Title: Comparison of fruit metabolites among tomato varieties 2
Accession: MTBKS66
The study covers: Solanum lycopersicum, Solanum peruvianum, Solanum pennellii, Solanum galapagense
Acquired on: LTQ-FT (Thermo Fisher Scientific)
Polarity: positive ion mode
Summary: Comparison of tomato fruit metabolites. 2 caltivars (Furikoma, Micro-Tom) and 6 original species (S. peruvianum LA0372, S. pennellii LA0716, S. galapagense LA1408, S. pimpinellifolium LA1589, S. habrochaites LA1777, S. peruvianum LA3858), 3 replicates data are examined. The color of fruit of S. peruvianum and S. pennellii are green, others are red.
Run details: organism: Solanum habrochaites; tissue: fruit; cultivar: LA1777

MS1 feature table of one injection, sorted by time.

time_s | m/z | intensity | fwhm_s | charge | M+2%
2478 | 756.559 | 1.1e4 | 18 | - | -
2478 | 376.050 | 1.1e4 | 30 | - | -
2478 | 783.608 | 7.2e3 | 11 | - | -
2479 | 965.557 | 7.4e4 | 10 | 1 | -
2479 | 1018.602 | 7.2e4 | 10 | 1 | -
2479 | 983.569 | 3.2e4 | 9 | - | -
2479 | 885.491 | 2.8e4 | 10 | - | -
2479 | 947.545 | 2.7e4 | 10 | - | -
2479 | 851.487 | 1.3e4 | 8 | - | -
2479 | 1101.663 | 9.1e3 | 10 | - | -
2480 | 867.478 | 5.2e4 | 10 | 1 | -
2480 | 784.559 | 8.9e3 | 19 | - | -
2482 | 309.998 | 2.1e4 | 20 | - | -
2482 | 810.884 | 1.0e4 | 14 | - | -
2483 | 338.352 | 6.6e3 | 9 | - | -
2485 | 1132.748 | 1.1e4 | 14 | - | -
2485 | 338.329 | 9.1e3 | 31 | - | -
2485 | 609.313 | 7.4e3 | 36 | - | -
2486 | 338.346 | 3.7e4 | 89 | - | -
2488 | 377.043 | 7.9e4 | 6 | - | -
2488 | 293.212 | 3.5e4 | 10 | - | -
2488 | 339.342 | 2.1e4 | 50 | - | -
2488 | 760.444 | 8.6e3 | 26 | - | -
2492 | 541.283 | 3.2e4 | 26 | - | -
2493 | 236.184 | 8.3e4 | 38 | - | -
2493 | 540.604 | 2.1e4 | 18 | - | -
2493 | 1366.853 | 1.9e4 | 21 | - | -
2493 | 142.098 | 1.6e4 | 24 | - | -
2493 | 380.042 | 9.7e3 | 61 | - | -
2493 | 551.415 | 7.7e3 | 17 | - | -
2493 | 378.020 | 7.7e3 | 29 | - | -
2495 | 381.036 | 2.2e4 | 7 | - | -
2495 | 783.557 | 2.0e4 | 32 | - | -
2495 | 719.441 | 1.9e4 | 7 | - | -
2496 | 339.347 | 8.5e4 | 9 | - | -
2496 | 697.486 | 1.8e4 | 53 | - | -
2496 | 811.402 | 1.3e4 | 22 | - | -
2496 | 810.439 | 1.1e4 | 19 | - | -
2498 | 309.999 | 2.5e4 | 21 | - | -
2498 | 786.587 | 1.1e4 | 13 | - | -
2499 | 637.361 | 1.9e4 | 9 | - | -
2499 | 239.212 | 1.2e4 | 25 | - | -
2499 | 759.511 | 8.9e3 | 40 | - | -
2499 | 761.597 | 7.0e3 | 9 | - | -
2501 | 735.437 | 7.6e4 | 11 | 1 | -
2501 | 717.425 | 4.3e4 | 9 | - | -
2501 | 770.472 | 4.0e4 | 9 | - | -
2501 | 695.468 | 1.3e4 | 64 | - | -
2501 | 735.419 | 1.2e4 | 8 | - | -
2504 | 756.561 | 1.1e4 | 15 | - | -
2504 | 376.023 | 1.1e4 | 9 | - | -
2504 | 143.118 | 6.6e3 | 28 | - | -
2507 | 745.563 | 8.6e3 | 34 | - | -
2509 | 1366.873 | 9.9e3 | 7 | - | -
2509 | 770.575 | 9.5e3 | 12 | - | -
2513 | 810.380 | 1.0e4 | 19 | - | -
2514 | 381.037 | 2.7e4 | 37 | - | -
2514 | 812.553 | 9.2e3 | 9 | - | -
2516 | 378.040 | 4.7e4 | 15 | - | -
2517 | 279.232 | 4.1e4 | 12 | - | -
2517 | 513.396 | 2.9e4 | 7 | - | -
2517 | 142.098 | 1.3e4 | 37 | - | -
2517 | 818.417 | 1.2e4 | 25 | - | -
2517 | 1367.875 | 1.2e4 | 10 | - | -
2517 | 1101.664 | 1.0e4 | 42 | - | -
2517 | 811.403 | 9.7e3 | 18 | - | -
2519 | 557.459 | 2.9e4 | 9 | 1 | -
2519 | 551.417 | 1.4e4 | 38 | - | -
2519 | 810.439 | 1.1e4 | 21 | - | -
2519 | 610.263 | 9.7e3 | 22 | - | -
2519 | 796.590 | 7.6e3 | 6 | - | -
2520 | 249.206 | 2.5e4 | 37 | - | -
2522 | 770.574 | 1.1e4 | 18 | - | -
2522 | 379.044 | 8.8e3 | 24 | - | -
2523 | 266.233 | 2.5e4 | 28 | - | -
2523 | 818.919 | 1.2e4 | 34 | - | -
2523 | 338.330 | 8.3e3 | 12 | - | -
2525 | 782.543 | 2.2e4 | 10 | 1 | -
2525 | 308.001 | 1.9e4 | 13 | - | -
2525 | 382.030 | 1.6e4 | 9 | - | -
2525 | 810.887 | 1.1e4 | 28 | - | -
2526 | 236.185 | 7.9e4 | 9 | - | -
2526 | 772.591 | 1.4e4 | 15 | - | -
2526 | 540.601 | 1.0e4 | 6 | - | -
2528 | 965.557 | 4.9e4 | 12 | 1 | -
2528 | 1000.590 | 1.5e4 | 9 | - | -
2528 | 812.550 | 1.2e4 | 18 | - | -
2528 | 1123.642 | 9.6e3 | 41 | - | -
2529 | 295.228 | 7.6e4 | 12 | - | -
2529 | 469.348 | 8.2e3 | 40 | - | -
2531 | 382.030 | 1.7e4 | 41 | - | -
2531 | 752.520 | 1.6e4 | 13 | - | -
2531 | 239.212 | 1.1e4 | 13 | - | -
2531 | 761.598 | 8.8e3 | 12 | - | -
2531 | 236.188 | 7.0e3 | 16 | - | -
2534 | 551.428 | 6.4e4 | 89 | - | -
2534 | 568.431 | 2.7e4 | 38 | 1 | -
2534 | 1125.694 | 1.7e4 | 29 | - | -
2534 | 253.087 | 1.2e4 | 12 | - | -
2534 | 470.359 | 1.1e4 | 22 | - | -
